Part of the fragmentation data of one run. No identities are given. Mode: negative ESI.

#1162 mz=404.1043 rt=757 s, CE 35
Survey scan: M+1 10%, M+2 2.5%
164.8898 12
165.9696 4
178.8441 2
195.2241 4
239.0249 1
262.1498 2
263.1440 1
316.0256 6
343.2939 100
387.3626 4

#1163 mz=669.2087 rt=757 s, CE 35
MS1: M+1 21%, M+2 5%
236.9481 11
283.2106 20
293.2164 33
444.1685 39
524.3391 100
545.2877 47
607.5591 16

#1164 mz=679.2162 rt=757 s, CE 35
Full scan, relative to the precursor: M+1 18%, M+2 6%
324.3080 3
327.3860 3
354.1585 5
424.2115 2
489.1358 3
497.0547 6
503.2050 62
517.1824 6
543.3643 3
570.2770 7
576.4048 18
616.3082 6
619.1204 5
636.2094 100

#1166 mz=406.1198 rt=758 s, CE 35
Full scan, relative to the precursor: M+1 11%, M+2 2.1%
164.9052 3
239.2070 2
240.1425 1
318.9971 7
343.2305 100
349.3281 2
378.8824 3

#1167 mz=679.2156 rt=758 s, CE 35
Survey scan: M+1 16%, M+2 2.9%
337.0798 2
365.1589 7
503.1860 91
555.4414 9
575.6295 4
576.2656 27
593.2369 4
619.2405 12
636.3239 100
643.4684 5

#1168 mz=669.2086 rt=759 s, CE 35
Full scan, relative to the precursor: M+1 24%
326.1900 42
443.3464 27
490.0762 50
508.2814 100
607.2744 81
651.5986 62

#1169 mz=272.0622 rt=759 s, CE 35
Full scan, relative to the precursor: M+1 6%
88.9200 44
89.9221 13
136.1281 17
143.0494 14
166.1663 49
171.8648 12
179.1065 48
185.9366 8
208.8907 16
228.2189 64
254.0123 100

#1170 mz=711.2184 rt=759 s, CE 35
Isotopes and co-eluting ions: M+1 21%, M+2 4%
206.9692 100
237.0658 1
366.9370 9
374.1818 1
527.2809 2
528.3450 1
564.8797 1
680.8548 2

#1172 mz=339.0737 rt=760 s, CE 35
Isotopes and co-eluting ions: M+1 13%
101.0356 1
128.9795 12
143.9745 1
144.9891 7
147.0162 1
165.0842 65
172.1465 3
172.9327 20
191.0049 100
231.0166 10
238.2606 1
241.0303 1
246.9559 1
248.9491 35
259.1888 3
263.0090 5
303.1558 1
321.1402 14

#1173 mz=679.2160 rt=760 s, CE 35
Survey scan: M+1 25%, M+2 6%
440.8364 6
443.1315 2
453.9130 3
503.2711 73
545.0131 5
546.5499 4
576.5395 5
581.4597 9
601.3530 2
608.6949 2
616.3669 6
619.1979 2
624.1374 4
636.1465 100
661.3100 4

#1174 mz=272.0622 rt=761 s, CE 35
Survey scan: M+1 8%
87.9508 15
143.0079 59
144.9165 18
146.0595 18
154.0338 5
179.0125 19
197.0536 18
198.1919 8
209.0123 92
209.9496 13
211.0507 10
228.1408 14
254.1206 100

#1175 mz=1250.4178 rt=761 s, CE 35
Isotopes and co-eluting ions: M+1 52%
383.1656 3
454.9872 10
545.2979 54
634.7933 3
677.2249 100
718.9778 7
736.9721 4
837.9297 2
963.1555 4
1023.1003 1
1187.0668 1

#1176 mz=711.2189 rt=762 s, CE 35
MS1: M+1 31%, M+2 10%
207.0815 100
237.1082 6
265.9441 3
366.7322 4
473.3292 3
485.0380 1
503.2728 9
511.3073 2
528.2169 4
570.9869 3
583.1662 2
647.8069 3

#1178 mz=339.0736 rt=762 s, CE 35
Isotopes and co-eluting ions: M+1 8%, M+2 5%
128.9807 11
145.1041 4
146.8605 2
155.0148 1
158.9558 1
165.0137 59
166.0147 2
173.0309 16
190.1548 9
191.0829 100
231.0181 11
247.2986 2
249.1063 34
259.1528 4
263.0706 5
277.2313 1
303.0092 3
321.0578 20

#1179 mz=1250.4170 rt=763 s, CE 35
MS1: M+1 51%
383.2457 2
454.3640 1
455.0057 10
545.3074 46
634.9395 3
677.2258 100
688.3354 1
719.1372 5
737.1050 4
838.0422 2
963.2661 4
1022.9854 1

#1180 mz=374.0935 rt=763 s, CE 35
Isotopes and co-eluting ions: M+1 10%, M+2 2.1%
132.8548 5
149.1340 32
165.9094 4
191.9977 7
207.0654 12
208.1421 3
209.0921 5
224.0011 9
227.0173 8
238.1467 10
245.2745 17
251.1221 7
293.1736 4
311.1119 8
346.3832 13
355.2703 3
356.2329 100

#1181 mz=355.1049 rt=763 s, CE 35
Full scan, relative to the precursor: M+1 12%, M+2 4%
128.9781 7
146.9384 3
164.9908 100
166.0362 1
175.0666 2
189.1265 7
190.8818 1
191.8592 1
206.0312 5
207.1206 29
263.1137 1
264.1490 4
265.0555 10
279.1290 1
291.9536 1
336.4061 2
337.1823 12

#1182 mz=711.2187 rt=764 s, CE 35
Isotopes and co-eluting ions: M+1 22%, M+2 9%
206.9967 100
367.3581 2
368.9000 2
503.0962 11
527.2778 2
571.8510 1
583.3197 5
692.9302 5

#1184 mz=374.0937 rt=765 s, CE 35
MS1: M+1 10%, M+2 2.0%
118.9996 8
135.0555 5
207.2619 13
233.0966 4
237.1960 14
247.7925 10
271.0291 12
292.8335 62
310.9449 100
328.0553 7
354.9961 6
356.2120 35
357.3710 29

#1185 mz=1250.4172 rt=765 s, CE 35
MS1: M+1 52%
383.1789 2
454.9609 11
545.2515 54
634.8929 4
677.2480 100
718.8948 7
737.0549 6
820.2445 1
963.1863 1
1022.9648 3

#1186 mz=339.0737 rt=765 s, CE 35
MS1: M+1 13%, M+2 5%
114.9340 2
128.9021 9
144.9760 5
146.9990 3
154.9914 2
164.9338 64
172.0461 3
173.0069 15
189.9904 15
191.0027 100
229.9000 3
230.9776 7
248.0921 4
249.0741 30
259.1088 4
263.1499 4
320.0591 3
321.1148 16

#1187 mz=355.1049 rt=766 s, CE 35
129.0031 6
146.9980 2
164.9345 100
165.9597 2
175.0681 2
181.0513 2
188.0967 1
189.0921 8
191.1628 2
192.9626 2
206.0891 5
207.1293 26
264.2263 5
265.1482 8
279.1371 1
295.0541 2
336.2028 1
337.2545 13

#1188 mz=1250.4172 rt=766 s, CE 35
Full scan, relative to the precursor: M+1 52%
383.2777 2
454.9752 9
545.2133 43
546.2530 3
634.9502 3
677.2779 100
678.3030 7
688.3960 2
719.0032 7
736.9306 6
837.9026 1
963.0753 2
1005.1869 1
1023.1407 3

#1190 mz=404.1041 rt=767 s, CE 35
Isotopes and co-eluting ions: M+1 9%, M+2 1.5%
196.2002 34
241.9059 100
307.1553 31
316.3718 64
317.2848 84
341.9683 68
385.0688 41

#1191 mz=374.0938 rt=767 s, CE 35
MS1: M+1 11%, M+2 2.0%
208.9487 20
232.9485 100
293.0394 38
311.2317 50
338.1443 19
355.7133 62
356.3611 19

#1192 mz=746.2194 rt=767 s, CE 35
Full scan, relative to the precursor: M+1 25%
403.9636 100
471.3914 19
580.4783 50
618.2730 47
685.8074 13

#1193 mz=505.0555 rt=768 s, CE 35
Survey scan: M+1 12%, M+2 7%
162.9395 100
180.0009 7
221.0017 8
222.0297 10
249.8085 12
251.1773 15
257.2356 13
323.2344 26
324.2090 8
325.2008 18
342.1145 17
376.2869 7
424.1294 7
441.2853 11
485.3179 10
486.3112 35
487.3988 33
495.2623 14

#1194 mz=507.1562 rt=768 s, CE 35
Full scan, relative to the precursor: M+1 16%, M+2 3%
162.9138 3
165.0449 100

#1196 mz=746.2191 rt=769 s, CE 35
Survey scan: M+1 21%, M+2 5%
403.9575 100

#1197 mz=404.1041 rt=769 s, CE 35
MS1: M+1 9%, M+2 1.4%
180.0437 74
223.9679 100
243.1943 26
316.3094 33
342.1896 80

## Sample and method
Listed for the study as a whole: Petroselinum crispum, blank sample
MS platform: LTQ-FT (Thermo Fisher Scientific)
This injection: treatment: cultivation shelf grown; organism: Petroselinum crispum; cultivar: Paramount; tissue: root
Dataset: LC-MS analysis of parsley
Accession: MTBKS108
